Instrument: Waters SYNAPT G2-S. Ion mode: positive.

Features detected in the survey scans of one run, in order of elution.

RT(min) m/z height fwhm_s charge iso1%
1.18 324.060 4.9e2 23 - -
1.18 188.056 4.7e2 32 - -
1.24 185.067 3.3e3 16 - -
1.24 169.098 2.7e3 25 - -
1.24 164.108 2.6e3 28 - -
1.24 143.034 2.5e3 20 - -
1.24 182.045 2.5e3 21 - -
1.24 163.087 1.9e3 21 - -
1.24 267.078 1.8e3 16 - -
1.24 213.088 1.7e3 16 - -
1.24 149.071 1.7e3 16 - -
1.24 121.076 1.2e3 16 - -
1.24 123.092 1.1e3 20 - -
1.24 363.029 8.2e2 32 - -
1.24 271.040 6.9e2 16 - -
1.24 401.068 6.1e2 25 - -
1.32 185.092 2.8e3 16 - -
1.32 136.932 2.6e3 45 - -
1.32 156.139 2.6e3 16 - -
1.32 269.057 1.0e3 16 - -
1.32 283.128 8.6e2 28 - -
1.32 395.080 6.9e2 23 - -
1.32 389.817 6.4e2 36 - -
1.38 365.046 2.3e3 20 - -
1.38 167.032 2.3e3 28 - -
1.38 217.017 1.5e3 20 - -
1.38 406.097 9.1e2 33 - -
1.38 193.931 5.4e2 20 - -
1.38 208.945 5.3e2 15 - -
1.46 140.082 3.3e3 16 - -
1.46 139.004 3.1e3 16 - -
1.46 135.042 2.7e3 15 - -
1.46 201.075 1.8e3 28 - -
1.46 244.062 1.6e3 32 - -
1.46 210.049 5.3e2 15 - -
1.46 191.941 5.1e2 23 - -
1.52 148.039 2.9e3 28 - -
1.52 137.988 1.4e3 32 - -
1.52 243.072 1.4e3 12 - -
1.52 159.065 1.4e3 25 - -
1.52 186.056 1.2e3 15 - -
1.52 190.933 1.0e3 20 - -
1.52 195.912 9.2e2 15 - -
1.52 250.960 8.0e2 23 - -
1.52 413.266 7.7e2 43 - -
1.52 139.989 6.9e2 33 - -
1.52 144.992 5.9e2 35 - -
1.52 112.957 5.5e2 25 - -
1.52 115.966 5.4e2 36 - -
1.57 279.094 2.7e3 32 - -
1.57 113.964 1.6e3 40 - -
1.57 443.187 9.7e2 12 - -
1.57 215.103 8.3e2 33 - -
1.65 196.134 1.6e3 12 - -
1.65 317.086 1.2e3 20 - -
1.71 242.046 2.8e3 25 - -
1.71 161.072 2.5e3 25 - -
1.79 169.098 3.4e3 20 - -
1.79 402.141 2.9e3 24 - -
1.79 264.087 2.1e3 41 - -
1.85 122.026 3.4e3 34 - -
1.85 140.071 2.6e3 41 - -
1.85 286.073 2.4e3 51 - -
1.85 240.087 1.8e3 44 - -
1.93 453.099 3.2e3 41 - -
1.93 251.102 3.2e3 38 - -
1.93 183.065 3.1e3 33 - -
1.93 216.067 2.9e3 50 - -
1.93 227.089 2.9e3 42 - -
1.93 308.150 2.2e3 53 - -
1.93 408.129 2.1e3 17 - -
1.93 299.109 2.1e3 42 - -
1.93 100.077 1.9e3 25 - -
1.93 415.120 1.9e3 21 - -
1.99 234.113 3.2e3 29 - -
1.99 396.128 2.9e3 24 - -
1.99 128.071 2.8e3 25 - -
1.99 341.124 2.7e3 29 - -
1.99 145.064 2.5e3 29 - -
1.99 191.082 2.4e3 42 - -
1.99 264.123 2.4e3 29 - -
1.99 282.134 2.4e3 45 - -
1.99 261.074 2.3e3 41 - -
1.99 244.097 2.1e3 54 - -
1.99 216.102 2.1e3 21 - -
1.99 208.133 2.0e3 33 - -
1.99 210.076 2.0e3 63 - -
1.99 285.094 2.0e3 38 - -
1.99 193.098 1.8e3 41 - -
1.99 268.117 1.5e3 21 - -
2.05 168.103 3.2e3 42 - -
2.05 288.124 3.1e3 54 - -
2.05 427.121 2.8e3 26 - -
2.05 411.125 2.8e3 24 - -
2.05 276.124 2.6e3 41 - -
2.05 246.113 2.6e3 24 - -
2.05 426.141 2.5e3 33 - -
2.05 295.079 2.3e3 25 - -
2.05 253.069 2.3e3 37 - -
2.05 227.140 2.2e3 26 - -
2.05 394.113 2.2e3 41 - -
2.05 280.118 2.1e3 58 - -
2.05 121.065 2.1e3 49 - -
2.05 306.133 2.0e3 33 - -
2.05 218.118 2.0e3 24 - -
2.05 233.129 2.0e3 16 - -
2.05 294.134 1.9e3 58 - -
2.05 223.109 1.9e3 34 - -
2.05 239.139 1.9e3 29 - -
2.14 182.118 3.2e3 42 - -
2.14 451.122 3.1e3 21 - -
2.14 204.103 2.7e3 54 - -
2.14 443.152 2.6e3 29 - -
2.14 252.123 2.5e3 38 - -
2.14 265.069 2.1e3 24 - -
2.14 133.066 1.8e3 66 - -
2.14 292.118 1.7e3 38 - -
2.20 249.074 2.6e3 41 - -
2.20 121.102 2.4e3 49 - -
2.20 276.086 2.3e3 46 - -
2.20 161.097 2.3e3 29 - -
2.20 119.050 2.3e3 46 - -
2.20 438.139 1.9e3 36 - -
2.20 293.101 1.7e3 29 - -
2.42 393.115 3.4e3 21 - -
2.42 165.091 3.2e3 53 - -
2.42 385.111 3.1e3 36 - -
2.42 167.072 2.7e3 87 - -
2.42 371.131 2.6e3 29 - -
2.42 179.107 2.5e3 21 - -
2.42 323.109 1.9e3 24 - -
2.42 365.121 1.9e3 46 - -
2.42 182.058 1.5e3 215 - -
2.48 209.080 3.1e3 46 - -
2.48 470.204 3.0e3 25 - -
2.48 453.138 2.4e3 34 - -
2.48 449.107 2.3e3 33 - -
2.48 253.105 2.1e3 37 - -
2.48 305.099 1.8e3 29 - -
2.48 419.093 1.6e3 42 - -
2.48 453.174 1.5e3 24 - -
2.54 384.134 2.8e3 71 - -
2.54 291.122 2.7e3 16 - -
2.54 441.138 2.6e3 50 - -
2.54 249.112 2.6e3 42 - -
2.54 309.181 2.4e3 25 - -
2.54 277.106 2.4e3 34 - -
2.54 159.118 2.3e3 61 - -
2.54 335.147 1.8e3 20 - -
2.54 413.144 1.7e3 42 - -
2.54 177.092 1.7e3 51 - -
2.54 433.110 1.5e3 49 - -
2.54 413.266 1.5e3 16 - -
2.54 245.080 1.4e3 32 - -
2.54 268.123 1.3e3 49 - -
2.54 109.102 1.1e3 46 - -
2.62 405.168 2.9e3 33 - -
2.62 235.096 2.7e3 61 - -
2.62 167.107 2.4e3 41 - -
2.62 131.086 2.1e3 70 - -
2.62 231.102 2.1e3 29 - -
2.62 259.098 1.8e3 22 - -
2.62 260.129 1.8e3 37 - -
2.62 253.142 1.5e3 71 - -
2.62 477.137 1.2e3 25 - -
2.68 137.097 2.3e3 58 - -
2.68 169.087 1.3e3 24 - -
2.76 147.118 2.4e3 25 - -
2.76 279.094 2.1e3 49 - -
2.76 151.112 2.0e3 22 - -
2.76 175.113 1.9e3 25 - -
2.76 163.113 1.5e3 32 - -
2.76 159.081 9.1e2 49 - -
2.82 147.984 3.3e3 17 - -
2.82 153.029 2.9e3 17 - -
2.82 248.960 2.4e3 17 - -
2.82 109.065 2.3e3 24 - -
2.82 163.992 2.3e3 17 - -
2.82 287.001 2.2e3 17 - -
2.82 273.960 2.2e3 17 - -
2.82 206.011 2.0e3 17 - -
2.82 207.982 1.9e3 17 - -
2.82 194.003 1.3e3 17 - -
2.90 359.131 3.0e3 24 - -
2.90 219.102 2.2e3 34 - -
2.90 222.079 1.8e3 34 - -
2.90 175.076 1.5e3 69 - -
2.90 431.094 1.1e3 49 - -
2.90 236.128 5.7e2 41 - -
2.96 293.147 3.3e3 29 - -
2.96 303.086 2.5e3 61 - -
2.96 233.117 2.4e3 20 - -
2.96 327.169 2.0e3 64 - -
2.96 309.167 1.5e3 49 - -
2.96 251.163 1.4e3 54 - -
2.96 297.111 9.6e2 29 - -
2.96 187.076 7.4e2 29 - -
2.96 292.119 7.1e2 52 - -
3.02 255.121 3.2e3 29 - -
3.02 467.153 1.8e3 32 - -
3.02 351.106 1.7e3 29 - -
3.02 261.074 1.7e3 20 - -
3.02 259.094 1.1e3 37 - -
3.02 103.055 1.1e3 37 - -
3.02 301.075 1.0e3 61 - -
3.02 183.066 1.0e3 33 - -
3.02 191.143 7.5e2 29 - -
3.10 469.169 3.3e3 17 - -
3.10 229.120 3.0e3 42 - -
3.10 325.158 1.9e3 13 - -
3.10 417.115 1.6e3 33 - -
3.10 217.123 1.4e3 42 - -
3.10 201.126 1.2e3 34 - -
3.10 265.143 1.2e3 17 - -
3.10 431.134 1.1e3 40 - -
3.10 201.956 1.1e3 155 - -
3.10 411.126 6.1e2 25 - -
3.10 279.158 5.5e2 52 - -
3.16 332.152 3.0e3 29 - -
3.16 217.085 2.4e3 42 - -
3.16 411.164 1.7e3 29 - -
3.16 269.150 1.2e3 20 - -
3.16 357.188 7.6e2 37 - -
3.24 293.138 2.9e3 45 - -
3.24 337.162 2.1e3 44 - -
3.24 226.113 2.1e3 20 - -
3.24 123.081 1.9e3 52 - -
3.24 339.179 8.5e2 53 - -
3.24 273.110 8.0e2 25 - -
3.24 187.113 5.9e2 20 - -
3.30 253.105 3.3e3 25 - -
3.30 443.124 2.4e3 20 - -
3.30 279.122 1.8e3 15 - -
3.30 141.019 4.3e2 37 - -
3.38 287.146 3.2e3 29 - -
3.38 551.244 2.9e3 29 - -
3.38 381.116 2.7e3 15 - -
3.38 233.154 1.4e3 40 - -
3.38 173.097 1.1e3 37 - -
3.38 192.923 1.0e3 195 - -
3.38 215.143 9.6e2 32 - -
3.38 310.132 5.2e2 28 - -
3.43 314.138 3.3e3 20 - -
3.43 429.186 3.2e3 24 - -
3.43 429.115 2.6e3 12 - -
3.43 263.128 1.5e3 69 - -
3.43 448.253 1.3e3 24 - -
3.43 429.210 1.2e3 24 - -
3.43 309.180 1.2e3 28 - -
3.49 153.069 3.3e3 12 - -
3.49 128.063 2.8e3 15 - -
3.49 330.136 2.3e3 15 - -
3.49 143.086 1.8e3 25 - -
3.49 329.101 1.5e3 28 - -
3.49 447.197 1.4e3 15 - -
3.49 313.107 1.2e3 37 - -
3.49 225.043 1.1e3 32 - -
3.49 305.135 1.1e3 45 - -
3.49 169.065 9.1e2 25 - -
3.49 257.081 8.7e2 33 - -
3.49 447.127 7.2e2 65 - -
3.57 365.120 2.3e3 17 - -
3.57 401.140 1.6e3 28 - -
3.57 276.123 5.7e2 33 - -
3.57 232.998 5.5e2 25 - -
3.63 231.136 3.3e3 17 - -
3.63 461.105 2.9e3 17 - -
3.63 293.173 2.5e3 21 - -
3.63 394.197 2.3e3 20 - -
3.63 269.079 8.7e2 37 - -
3.63 193.047 8.1e2 32 - -
3.71 499.117 2.4e3 17 - -
3.71 173.080 1.9e3 17 - -
3.71 271.095 9.8e2 28 - -
3.77 165.055 3.1e3 17 - -
3.77 413.214 2.5e3 15 - -
3.77 379.100 2.5e3 17 - -
3.77 215.107 1.9e3 12 - -
3.77 473.203 1.1e3 32 - -
3.77 152.986 7.1e2 35 - -
3.85 271.152 2.8e3 25 - -
3.85 421.110 2.8e3 12 - -
3.85 443.153 2.3e3 32 - -
3.85 313.162 2.2e3 33 - -
3.85 317.102 1.2e3 49 - -
3.85 225.123 1.1e3 12 - -
3.85 256.097 1.1e3 20 - -
3.85 221.154 5.2e2 49 - -
3.85 187.127 4.0e2 33 - -
3.91 153.019 2.5e3 24 - -
3.91 247.095 2.4e3 24 - -
3.91 423.126 2.3e3 28 - -
3.91 397.145 2.2e3 20 - -
3.91 421.146 2.1e3 28 - -
3.91 291.132 7.1e2 20 - -
3.91 179.917 3.7e2 25 - -
3.97 185.116 2.6e3 24 - -
3.97 326.197 2.3e3 45 - -
3.97 277.106 1.7e3 20 - -
3.97 523.253 8.9e2 32 - -
3.97 341.156 7.4e2 24 - -
4.05 377.085 1.3e3 24 - -
4.05 147.044 1.1e3 24 - -
4.05 179.068 8.0e2 20 - -
4.05 339.142 7.8e2 32 - -
4.05 411.125 6.9e2 24 - -
4.05 196.913 4.0e2 108 - -
4.11 133.066 2.4e3 17 - -
4.11 250.114 5.1e2 32 - -
4.19 431.131 3.0e3 20 - -
4.19 398.148 7.7e2 32 - -
4.19 207.138 4.5e2 45 - -
4.24 413.140 2.6e3 32 - -
4.24 473.198 2.4e3 29 - -
4.24 288.126 2.4e3 20 - -
4.24 128.062 2.3e3 17 - -
4.24 143.086 2.2e3 24 - -
4.24 149.097 1.9e3 17 - -
4.24 232.997 1.7e3 42 - -
4.24 117.070 1.7e3 17 - -
4.24 141.070 1.6e3 33 - -
4.24 205.088 1.3e3 32 - -
4.24 229.156 9.5e2 28 - -
4.24 185.133 7.2e2 37 - -
4.32 229.122 3.0e3 25 - -
4.32 199.022 2.9e3 29 - -
4.32 219.138 2.8e3 29 - -
4.32 202.068 2.5e3 33 - -
4.32 209.116 2.5e3 12 - -
4.32 159.117 2.3e3 20 - -
4.32 141.019 2.2e3 20 - -
4.32 123.081 2.0e3 29 - -
4.32 405.085 1.9e3 29 - -
4.32 269.122 1.8e3 20 - -
4.32 132.081 1.6e3 24 - -
4.32 561.148 1.5e3 33 - -
4.32 326.081 1.5e3 20 - -
4.32 146.060 1.3e3 24 - -
4.32 183.116 1.3e3 42 - -
4.32 235.096 1.2e3 33 - -
4.32 109.102 1.0e3 32 - -
4.32 415.142 9.1e2 42 - -
4.32 169.102 8.6e2 24 - -
4.32 175.148 7.8e2 29 - -
4.32 123.044 7.3e2 57 - -
4.32 187.076 7.0e2 53 - -
4.32 281.137 6.9e2 53 - -
4.32 351.142 6.8e2 37 - -
4.32 321.168 5.9e2 57 - -
4.38 195.138 1.7e3 20 - -
4.38 273.112 1.6e3 37 - -
4.38 347.105 8.1e2 28 - -
4.38 275.092 7.6e2 32 - -
4.38 138.055 6.6e2 57 - -
4.38 110.977 3.5e2 101 - -
4.44 471.219 2.5e3 29 - -
4.44 233.154 2.2e3 33 - -
4.44 229.087 1.9e3 57 - -
4.44 271.206 1.8e3 33 - -
4.44 253.195 1.7e3 33 - -
4.44 137.060 1.2e3 37 - -
4.52 231.138 3.2e3 37 - -
4.52 105.071 2.9e3 29 - -
4.52 519.256 2.8e3 20 - -
4.52 175.112 2.4e3 17 - -
4.52 165.128 2.1e3 29 - -
4.52 223.132 2.0e3 37 - -
4.52 201.128 1.9e3 40 - -
4.52 163.112 1.8e3 29 - -
4.52 301.162 1.8e3 29 - -
4.52 205.123 1.7e3 29 - -
4.52 459.118 1.4e3 28 - -
4.52 187.112 1.3e3 33 - -
4.52 266.060 1.3e3 32 - -
4.52 167.975 1.3e3 28 - -
4.52 467.192 1.2e3 25 - -
4.52 181.123 1.1e3 24 - -
4.52 139.956 9.3e2 28 - -
4.52 339.178 8.2e2 32 - -
4.52 446.147 8.0e2 25 - -
4.58 227.126 2.3e3 20 - -
4.58 154.967 8.8e2 32 - -
4.58 221.117 7.3e2 28 - -
4.58 277.142 6.9e2 45 - -
4.66 168.103 2.9e3 37 - -
4.66 235.132 2.2e3 21 - -
4.66 291.121 1.7e3 21 - -
4.66 303.195 1.6e3 21 - -
4.66 136.932 9.5e2 138 - -
4.66 389.816 5.0e2 126 - -
4.72 411.199 1.4e3 33 - -
4.72 280.098 3.0e2 28 - -
4.80 457.204 3.4e3 15 - -
4.80 126.972 1.6e3 199 - -
4.80 113.940 9.2e2 20 - -
4.80 486.233 9.2e2 40 - -
4.80 223.169 8.6e2 28 - -
4.80 179.067 5.8e2 56 - -
4.80 325.057 5.5e2 17 - -
4.80 138.990 5.1e2 101 - -
